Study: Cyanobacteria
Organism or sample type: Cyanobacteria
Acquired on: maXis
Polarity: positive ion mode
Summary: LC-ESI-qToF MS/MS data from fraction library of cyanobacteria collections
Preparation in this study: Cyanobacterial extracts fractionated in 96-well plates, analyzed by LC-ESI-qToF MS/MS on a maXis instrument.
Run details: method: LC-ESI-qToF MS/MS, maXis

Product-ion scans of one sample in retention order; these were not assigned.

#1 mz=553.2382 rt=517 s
{"ms2": {"176.1132": 57,"177.1660": 85,"191.1769": 60,"219.1419": 55,"243.1732": 71,"271.1616": 60,"291.1798": 54,"342.1262": 83,"343.1135": 72,"362.9242": 57,"363.1518": 55,"376.2356": 60,"382.1933": 58,"425.0600": 89,"454.2402": 58,"460.8263": 54,"473.2741": 58,"476.2755": 71,"485.1929": 57,"506.3782": 58,"518.6612": 63,"519.3422": 63,"528.0226": 75,"531.3437": 69,"535.3243": 66,"539.3567": 69,"549.1868": 63,"550.2309": 54,"550.3721": 100,"550.6216": 48,"551.2457": 91,"551.2856": 54,"551.4794": 57}}

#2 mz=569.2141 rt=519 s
{"ms2": {"158.9644": 35,"211.1691": 35,"226.9509": 100,"227.9471": 32,"235.1857": 38,"241.1507": 31,"263.1201": 33,"266.9761": 31,"281.2435": 36,"285.0750": 35,"299.1953": 40,"300.1497": 39,"362.9287": 40,"406.2770": 32,"407.9758": 33,"421.3217": 34,"431.2541": 32,"433.9242": 43,"438.7470": 44,"488.0142": 32,"489.3165": 46,"491.1542": 38,"498.9216": 38,"501.2183": 34,"501.3163": 31,"502.1946": 32,"515.0367": 34,"518.3757": 45,"523.2586": 31,"525.2319": 33,"534.8362": 38,"548.3941": 35,"553.4864": 31,"562.2963": 45,"566.3531": 34,"566.4241": 31}}

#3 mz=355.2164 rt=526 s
{"ms2": {"109.1035": 58,"122.1054": 36,"129.0752": 41,"156.1013": 57,"164.0531": 42,"167.1780": 43,"169.0956": 37,"174.1120": 51,"218.9186": 39,"220.9405": 41,"226.9511": 41,"288.9265": 62,"295.2808": 33,"313.1715": 40,"313.2962": 100,"314.2891": 44,"317.1395": 37,"326.2460": 45,"328.8649": 42,"331.1609": 37,"331.3013": 85,"332.3067": 41,"334.3159": 48,"335.1826": 39,"338.2944": 53,"339.1443": 36,"353.1074": 52,"353.1401": 36,"353.2706": 36}}

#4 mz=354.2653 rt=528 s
{"ms2": {"174.1173": 33,"193.0092": 48,"199.2163": 39,"220.9370": 64,"226.9553": 47,"248.1341": 35,"288.9215": 99,"295.2798": 37,"301.7839": 38,"311.2760": 45,"312.1440": 36,"313.8765": 37,"314.2918": 57,"327.2284": 39,"331.3048": 100,"332.3060": 69,"335.9156": 39,"336.2579": 37,"350.3155": 34,"351.2462": 38,"352.2407": 72,"352.3002": 41}}

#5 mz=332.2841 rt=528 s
{"ms2": {"105.0707": 100,"106.0699": 26,"109.1056": 36,"120.0795": 24,"122.0968": 36,"145.1089": 30,"149.0992": 28,"163.1480": 38,"170.1559": 26,"173.1321": 30,"193.1945": 28,"201.8488": 29,"223.1859": 29,"239.2425": 23,"240.2344": 27,"271.0609": 31,"293.0688": 30,"310.9425": 27,"313.2456": 24,"313.2809": 30,"329.1502": 24,"329.6849": 31,"330.2658": 50}}

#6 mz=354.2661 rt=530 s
{"ms2": {"101.0415": 27,"128.1131": 29,"129.0723": 29,"141.9582": 36,"146.1145": 27,"147.0881": 37,"155.1792": 29,"164.9612": 26,"174.1110": 31,"222.2283": 35,"227.2203": 34,"240.9123": 27,"242.1031": 31,"259.1314": 29,"264.1440": 28,"288.9214": 29,"295.2815": 20,"313.2900": 72,"314.2805": 28,"314.3123": 30,"328.8886": 31,"331.3018": 100,"331.7536": 26,"332.3029": 24,"336.2477": 20,"339.3333": 27,"343.3636": 41,"349.3086": 32,"351.2307": 56,"352.2253": 53}}

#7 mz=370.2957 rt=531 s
{"ms2": {"123.0900": 100,"159.0335": 83,"172.7874": 85,"175.0079": 72,"190.9977": 72,"224.9933": 75,"245.1819": 85,"289.1383": 77,"307.3469": 74,"315.1562": 66,"368.4233": 49}}

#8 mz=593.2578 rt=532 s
{"ms2": {"161.1364": 15,"172.1054": 13,"213.1577": 13,"226.9523": 15,"252.2035": 13,"263.1209": 20,"374.6926": 14,"425.3264": 13,"431.1805": 29,"433.2358": 12,"447.2296": 19,"448.2175": 13,"460.2206": 21,"461.2337": 27,"463.2175": 14,"474.2287": 13,"476.2437": 12,"492.2439": 23,"505.2332": 28,"506.2225": 15,"520.2646": 14,"524.1281": 12,"524.2466": 12,"533.2524": 100,"534.2587": 32,"539.1067": 12,"562.3632": 13,"564.2305": 18,"565.2302": 12,"565.2743": 21,"566.2769": 17,"572.8271": 13,"574.5433": 16,"590.3878": 17,"590.4615": 14,"591.3663": 19}}

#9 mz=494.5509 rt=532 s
{"ms2": {"207.1992": 47,"213.1199": 45,"220.9368": 55,"226.9509": 100,"269.2997": 42,"288.9216": 41,"289.9175": 56,"356.9051": 43,"357.1478": 35,"386.1874": 41,"444.1076": 38,"453.3791": 56,"471.4788": 47,"492.5709": 51}}

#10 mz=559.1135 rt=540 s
{"ms2": {"177.9217": 5,"286.9092": 5,"301.2105": 100,"302.0248": 7,"302.2139": 32,"305.1807": 8,"373.1147": 6,"376.2430": 8,"408.0237": 5,"425.1376": 7,"493.1364": 6,"498.7346": 5,"525.8292": 7,"539.2500": 5,"555.4666": 6,"556.2421": 3,"556.4493": 4,"557.1443": 5,"557.2383": 15}}

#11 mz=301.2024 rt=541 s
{"ms2": {"96.0958": 15,"104.0750": 10,"109.1009": 12,"115.0743": 11,"132.1134": 14,"144.1077": 13,"149.1304": 9,"222.2251": 11,"227.8926": 13,"228.2356": 13,"230.1214": 12,"235.1376": 15,"239.2418": 25,"240.2359": 32,"241.2399": 13,"257.2459": 33,"258.2497": 100,"259.2513": 10,"275.2585": 10,"276.2605": 17,"298.3141": 10,"299.2725": 16,"299.3050": 16}}

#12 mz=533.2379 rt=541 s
{"ms2": {"119.0849": 6,"207.0427": 5,"253.1746": 4,"276.7218": 5,"278.2303": 5,"285.2257": 4,"287.1483": 5,"292.0427": 5,"297.2013": 9,"303.2398": 6,"336.1438": 4,"355.0684": 5,"377.1620": 5,"413.3557": 5,"439.2007": 5,"459.2213": 7,"459.2594": 6,"460.2502": 7,"462.2380": 6,"471.2466": 11,"473.2300": 9,"477.2326": 7,"486.2019": 6,"488.2459": 9,"490.2354": 8,"499.2251": 4,"500.2214": 12,"501.2216": 10,"505.2561": 16,"506.2656": 4,"515.2417": 100,"516.2445": 36,"517.2496": 9,"518.2324": 7,"531.3428": 5,"531.3881": 6}}

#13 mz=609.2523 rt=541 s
{"ms2": {"101.0555": 22,"109.0967": 21,"122.0983": 19,"142.9393": 24,"259.1026": 26,"270.2802": 20,"271.1578": 19,"315.2093": 26,"347.1989": 22,"348.1267": 19,"435.2085": 31,"437.2258": 22,"444.2331": 20,"463.2149": 36,"477.2240": 67,"477.8136": 19,"478.2388": 33,"492.2965": 18,"501.2441": 20,"522.2214": 21,"531.2576": 25,"533.2484": 42,"533.4507": 22,"536.2351": 27,"540.8638": 19,"549.2352": 35,"550.2542": 100,"551.2573": 54,"552.5025": 25,"559.2256": 20,"565.2797": 57,"566.2841": 26,"588.8816": 20,"590.4814": 21,"592.2637": 19,"607.4141": 19}}

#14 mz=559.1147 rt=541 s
{"ms2": {"138.0887": 3,"162.0899": 3,"223.0659": 4,"225.0590": 5,"297.0812": 3,"298.7611": 3,"301.2113": 100,"301.2721": 3,"302.2123": 25,"303.2187": 11,"317.1948": 3,"319.1972": 2,"319.2221": 3,"324.7508": 3,"330.2400": 2,"332.1489": 3,"337.0055": 3,"338.2783": 3,"359.1719": 3,"483.3419": 3,"509.1849": 3,"538.2441": 4,"539.2512": 3,"550.1658": 3,"556.2437": 6,"556.4487": 3,"557.2382": 8,"557.3752": 4}}

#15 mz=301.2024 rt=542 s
{"ms2": {"93.0686": 6,"107.0882": 7,"111.1161": 5,"117.0914": 5,"117.8841": 6,"124.1257": 5,"133.1014": 5,"136.1181": 5,"140.1571": 7,"143.1418": 5,"156.1777": 5,"159.1316": 5,"163.1488": 5,"166.1702": 4,"184.8941": 5,"186.8968": 5,"220.2126": 5,"221.2226": 5,"225.1339": 5,"229.2379": 6,"233.2239": 5,"239.2356": 7,"240.2378": 28,"241.2445": 7,"257.1299": 4,"257.2486": 42,"258.2493": 100,"259.2501": 22,"260.1516": 6,"260.2511": 4,"275.2704": 8,"276.2637": 12,"277.2639": 6,"281.1965": 4,"299.2123": 4,"299.3102": 4}}

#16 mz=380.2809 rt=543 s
{"ms2": {"101.0056": 52,"161.0935": 32,"186.1276": 37,"193.1052": 39,"229.0119": 31,"267.1645": 32,"269.1952": 39,"292.2743": 39,"295.1918": 85,"296.1998": 25,"298.2113": 33,"301.2110": 92,"302.2173": 78,"313.2036": 100,"314.2158": 52,"323.1426": 37,"331.2168": 63,"332.2146": 33,"336.2281": 39,"336.9584": 32,"339.1651": 39,"377.2590": 31,"378.3291": 54,"378.4197": 37}}

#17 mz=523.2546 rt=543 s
{"ms2": {"156.1329": 21,"184.1047": 19,"227.1213": 25,"250.1374": 20,"295.1396": 18,"301.2077": 33,"302.2047": 21,"334.2056": 17,"357.9700": 20,"358.2337": 21,"359.2176": 17,"366.1808": 17,"399.2068": 17,"407.2184": 20,"408.2368": 23,"415.1993": 20,"421.2012": 36,"421.2336": 31,"435.2163": 100,"436.0617": 18,"436.2288": 31,"448.2320": 17,"449.1468": 17,"449.2363": 18,"450.2416": 71,"451.2439": 18,"463.3332": 22,"477.2650": 24,"492.2351": 17,"495.2811": 21,"496.2634": 24,"505.2676": 22,"509.2978": 18,"519.8582": 20,"520.3938": 17,"521.3158": 22}}

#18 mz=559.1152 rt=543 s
{"ms2": {"156.1006": 4,"162.9455": 3,"227.0373": 4,"257.1522": 3,"281.1999": 3,"301.2117": 100,"302.2147": 15,"302.3189": 3,"303.2138": 5,"313.2127": 4,"321.2206": 4,"339.2311": 4,"443.3153": 3,"487.2842": 3,"489.1269": 4,"513.3303": 4,"515.3119": 6,"538.8757": 4,"556.2427": 5,"557.2526": 2,"557.4451": 3}}

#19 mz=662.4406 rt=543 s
{"ms2": {"111.0430": 7,"156.0966": 7,"159.0136": 7,"207.1017": 12,"212.1965": 8,"294.1488": 9,"294.2273": 9,"301.2105": 10,"303.2367": 9,"313.1841": 7,"319.1798": 7,"331.2177": 8,"334.2383": 7,"338.2713": 9,"376.1736": 7,"376.2460": 100,"377.2443": 36,"378.2650": 13,"383.3230": 8,"384.1093": 7,"384.1991": 7,"396.2734": 8,"404.3333": 7,"408.2570": 7,"409.4402": 7,"413.8526": 9,"422.8299": 7,"424.8668": 7,"458.8456": 7,"532.4771": 8,"552.4235": 7,"568.8564": 8,"574.3001": 8,"619.3920": 7,"659.5262": 7,"660.4324": 7}}

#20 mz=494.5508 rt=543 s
{"ms2": {"173.0860": 73,"213.1112": 71,"226.9577": 82,"242.2800": 73,"261.1252": 100,"279.1177": 73,"281.1465": 73,"410.2904": 100,"430.2871": 78,"473.3347": 69,"474.4612": 69,"492.4206": 80,"492.5885": 69}}

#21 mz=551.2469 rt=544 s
{"ms2": {"120.0880": 36,"123.0418": 38,"159.1169": 33,"192.9452": 30,"204.9624": 32,"213.2076": 36,"223.0625": 52,"225.0388": 32,"244.0745": 37,"257.2416": 61,"303.2304": 40,"313.2076": 49,"331.2204": 56,"332.2152": 31,"404.3581": 35,"404.8416": 32,"405.6920": 31,"406.2254": 31,"413.3514": 52,"413.8399": 43,"422.3565": 56,"435.1819": 32,"435.2488": 50,"449.1922": 39,"450.3127": 31,"452.2281": 30,"463.2103": 100,"463.2768": 32,"477.2368": 54,"478.2336": 49,"492.2436": 32,"507.2726": 85,"518.3537": 32,"533.2657": 31,"548.3282": 34,"549.3881": 48}}

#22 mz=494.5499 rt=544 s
{"ms2": {"159.0767": 63,"161.0534": 80,"201.1308": 97,"217.0933": 68,"234.2133": 76,"242.2867": 78,"270.3224": 80,"283.1832": 63,"311.1771": 63,"312.8401": 63,"351.7207": 100,"357.2067": 73,"362.9169": 51,"368.2717": 75,"430.3251": 80,"475.2559": 71}}

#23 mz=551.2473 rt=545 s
{"ms2": {"147.1207": 70,"155.1821": 80,"221.1147": 56,"235.1309": 57,"276.9325": 61,"356.2903": 61,"370.3600": 70,"377.2520": 59,"409.3764": 51,"422.3604": 69,"425.7008": 54,"426.2019": 54,"435.1881": 56,"435.2466": 71,"449.1890": 54,"450.8364": 56,"454.1728": 61,"463.2112": 76,"463.2640": 57,"464.2116": 100,"479.2445": 77,"490.3434": 53,"496.2759": 57,"496.8791": 77,"507.2593": 60,"507.5997": 59,"516.2620": 71,"521.2556": 57,"523.2444": 64,"531.3580": 60,"535.1498": 61,"542.3057": 53,"547.8401": 67,"548.3355": 64,"549.2858": 59,"549.4625": 64}}

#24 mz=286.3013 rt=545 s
{"ms2": {"210.1062": 70,"217.1900": 40,"243.1362": 40,"245.1515": 43,"261.2768": 67,"268.3063": 36,"271.0602": 52,"284.2993": 100}}

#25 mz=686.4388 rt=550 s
{"ms2": {"123.9374": 3,"128.0570": 4,"169.0487": 3,"185.0837": 3,"221.1737": 4,"234.1807": 5,"236.1665": 4,"252.1847": 4,"264.9344": 3,"274.1721": 4,"296.2966": 3,"315.1922": 3,"321.2172": 4,"334.2131": 5,"340.2145": 4,"358.2299": 5,"360.2499": 3,"374.2430": 4,"376.2455": 100,"376.9192": 3,"377.2497": 17,"382.2862": 3,"393.2642": 3,"429.2313": 3,"435.2478": 3,"524.3336": 4,"561.3951": 4,"598.3484": 3,"639.4707": 4,"640.4401": 4,"665.8853": 3,"668.4297": 3,"673.4619": 3,"683.4705": 3,"683.5978": 4,"684.4455": 7}}

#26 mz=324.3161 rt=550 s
{"ms2": {"111.1168": 50,"121.1064": 74,"132.1067": 55,"188.0388": 61,"226.2224": 62,"229.0542": 54,"265.2510": 54,"266.2611": 54,"283.2574": 100,"322.2085": 62,"322.2454": 49,"322.6886": 46}}

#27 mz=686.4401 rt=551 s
{"ms2": {"148.9167": 4,"161.0938": 4,"161.1317": 4,"189.0885": 4,"226.9499": 6,"234.1826": 9,"235.1795": 4,"236.1484": 4,"266.1607": 4,"274.1724": 4,"320.2181": 6,"330.9539": 4,"349.1616": 4,"350.1633": 4,"367.3517": 4,"376.2464": 100,"377.2494": 35,"379.2611": 4,"389.1907": 5,"392.2277": 6,"427.0901": 4,"429.2262": 4,"482.9233": 4,"518.3582": 4,"531.2434": 4,"560.3605": 7,"593.8590": 4,"600.3857": 16,"601.4048": 7,"638.4016": 4,"640.4480": 5,"667.4400": 6,"683.4684": 5,"684.4442": 7,"684.5790": 4,"684.6442": 6}}

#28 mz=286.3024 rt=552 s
{"ms2": {"97.0643": 4,"127.1062": 5,"135.1184": 7,"149.1305": 4,"154.1289": 5,"214.1910": 6,"214.2551": 6,"242.2247": 5,"248.2538": 9,"266.2517": 5,"284.2940": 100}}

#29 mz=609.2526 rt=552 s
{"ms2": {"140.0654": 8,"172.1397": 9,"212.1984": 11,"213.2017": 8,"248.2496": 8,"265.2588": 8,"310.3069": 9,"327.2258": 48,"331.2111": 9,"336.2652": 10,"354.2673": 8,"376.2553": 9,"408.2296": 8,"431.1884": 8,"435.1931": 10,"439.3439": 9,"448.2276": 9,"450.2268": 17,"451.2466": 11,"473.2360": 8,"477.2258": 22,"483.1901": 8,"490.2926": 9,"507.7861": 8,"533.2594": 23,"535.2304": 12,"535.2640": 12,"536.2971": 10,"550.2549": 100,"551.2563": 37,"565.2743": 11,"568.2405": 8,"589.8690": 10,"606.4290": 8,"607.2889": 50,"607.4762": 9}}

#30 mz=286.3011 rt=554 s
{"ms2": {"109.1050": 7,"111.0806": 7,"113.1290": 7,"120.0922": 6,"121.0361": 6,"122.0543": 9,"125.0956": 6,"153.1280": 6,"158.9607": 10,"168.1488": 9,"189.9757": 6,"199.1226": 8,"208.1771": 8,"215.0271": 7,"219.2328": 9,"220.9328": 9,"223.1342": 7,"223.2412": 6,"226.9470": 11,"247.2337": 8,"248.2470": 6,"265.2514": 6,"266.1988": 6,"266.2605": 8,"267.9911": 6,"268.3039": 4,"283.2699": 5,"284.2470": 8,"284.2959": 100}}

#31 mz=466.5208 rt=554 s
{"ms2": {"135.0463": 57,"139.0774": 64,"155.0948": 66,"212.2025": 45,"226.9484": 40,"231.1339": 79,"235.1210": 45,"238.8930": 62,"243.1355": 47,"277.1953": 47,"301.2155": 47,"305.7230": 51,"333.2488": 45,"340.2137": 88,"354.2773": 47,"392.3324": 69,"403.3528": 51,"423.3169": 55,"446.2740": 71,"463.3400": 53,"464.4257": 100}}

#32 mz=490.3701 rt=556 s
{"ms2": {"121.0999": 52,"145.1300": 58,"158.9697": 66,"175.1478": 65,"199.1174": 63,"216.9230": 49,"226.9571": 41,"234.1855": 62,"251.1176": 51,"276.9310": 62,"278.1977": 58,"279.1928": 97,"288.9166": 39,"299.0577": 55,"301.2025": 49,"313.0233": 48,"320.7894": 62,"349.1904": 73,"354.8875": 52,"367.1149": 58,"373.1958": 55,"379.2879": 68,"387.1232": 62,"403.1619": 51,"404.3657": 49,"410.0651": 59,"449.9533": 49,"452.5197": 59,"470.8140": 54,"472.8763": 58,"487.2922": 52,"487.3551": 100,"488.3492": 56,"488.4242": 48,"488.4577": 56,"488.7181": 69}}

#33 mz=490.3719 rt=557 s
{"ms2": {"180.9586": 26,"226.9491": 62,"227.1423": 27,"233.1176": 25,"234.1811": 100,"235.1917": 26,"236.1939": 24,"271.9126": 25,"278.2174": 25,"279.1908": 35,"279.2343": 25,"288.9223": 83,"289.9211": 27,"341.6550": 28,"352.2093": 27,"354.8926": 27,"355.1702": 29,"413.3117": 31,"422.9533": 25,"432.8426": 24,"438.8427": 24,"450.3289": 25,"450.8063": 25,"451.3148": 37,"479.2119": 26,"483.5329": 24,"483.8459": 29,"485.3405": 80,"486.9725": 24,"487.3592": 27}}

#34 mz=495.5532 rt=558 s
{"ms2": {"111.0410": 59,"158.9610": 53,"204.0428": 47,"226.9505": 100,"242.2808": 45,"242.8474": 46,"288.9249": 47,"332.7881": 55,"362.9295": 55,"381.2993": 54,"452.2866": 51,"454.5244": 50,"455.1204": 45,"456.4359": 53,"466.3072": 53,"472.1275": 47,"492.3947": 47,"493.2870": 38}}

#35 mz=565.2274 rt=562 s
{"ms2": {"157.1068": 32,"162.0700": 26,"215.1441": 29,"226.9510": 99,"235.1091": 29,"238.1524": 29,"247.1339": 26,"281.9245": 30,"294.9344": 27,"295.1873": 31,"336.2571": 30,"362.9319": 50,"367.9156": 27,"383.1035": 31,"385.6594": 31,"387.2323": 31,"420.2318": 25,"428.4805": 27,"430.9130": 66,"452.2182": 27,"463.1531": 26,"464.2167": 44,"477.2354": 37,"498.8944": 37,"503.2453": 100,"505.3033": 28,"519.2455": 27,"521.2624": 49,"521.3203": 35,"526.3337": 26,"533.8235": 28,"537.2392": 54,"551.5629": 26,"562.3672": 63,"562.8378": 27,"563.4384": 27}}

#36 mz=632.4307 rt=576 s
{"ms2": {"156.1055": 2,"158.9605": 5,"174.1113": 6,"178.0889": 3,"185.1458": 3,"212.2055": 2,"216.9198": 3,"226.9522": 2,"234.1796": 2,"279.1919": 20,"280.1959": 4,"290.9248": 3,"301.0707": 2,"345.2585": 2,"353.2107": 2,"354.2626": 3,"358.2386": 5,"360.2404": 3,"362.9250": 2,"367.0533": 4,"370.1600": 3,"376.1810": 2,"376.2445": 100,"376.3146": 2,"376.7256": 3,"377.2503": 29,"377.3770": 2,"378.2476": 4,"421.2532": 2,"447.3766": 2,"499.3165": 2,"547.8948": 2,"630.4669": 4}}

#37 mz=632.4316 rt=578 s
{"ms2": {"174.1105": 1,"226.9478": 4,"279.1914": 7,"280.1916": 3,"362.9303": 2,"376.2455": 100,"377.2492": 23,"378.2504": 4,"430.9107": 3,"630.4595": 2}}

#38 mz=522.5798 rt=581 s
{"ms2": {"105.0703": 64,"139.0352": 57,"158.9608": 50,"226.9526": 51,"252.8761": 83,"270.3160": 50,"283.1858": 70,"284.2955": 51,"300.3287": 57,"320.8682": 61,"323.2104": 54,"371.1486": 50,"385.9017": 74,"409.2337": 53,"435.2597": 50,"454.3117": 53,"457.8441": 84,"463.2558": 50,"477.2919": 89,"489.8135": 57,"490.3246": 76,"498.4810": 60,"519.3123": 80,"520.5772": 100}}

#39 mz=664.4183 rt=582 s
{"ms2": {"127.0765": 19,"144.0764": 17,"146.1047": 15,"169.1101": 19,"175.0735": 21,"184.9018": 15,"185.8964": 16,"189.0795": 14,"205.1232": 16,"221.0517": 15,"226.9508": 54,"236.1260": 18,"249.1557": 16,"320.8739": 24,"377.2118": 16,"388.8548": 20,"389.0510": 17,"430.9213": 31,"450.2094": 14,"532.2646": 15,"533.3489": 17,"548.6862": 21,"554.4637": 16,"560.3524": 25,"562.3795": 15,"572.6782": 20,"573.3690": 19,"575.1290": 17,"600.9591": 15,"606.0540": 28,"616.6939": 14,"626.2104": 14,"627.4512": 16,"639.9269": 16,"661.9485": 39,"662.4592": 100}}

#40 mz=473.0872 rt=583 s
{"ms2": {"116.0535": 29,"128.1423": 8,"172.1133": 38,"179.0834": 8,"179.1180": 11,"191.0690": 8,"204.0820": 7,"242.9863": 8,"265.9518": 8,"268.0248": 7,"269.0284": 8,"279.1537": 7,"286.0312": 5,"287.0367": 9,"288.0199": 15,"301.1842": 9,"334.8127": 7,"360.3229": 7,"440.1267": 9,"459.1772": 7,"470.8902": 7,"471.1049": 100,"471.3302": 11}}
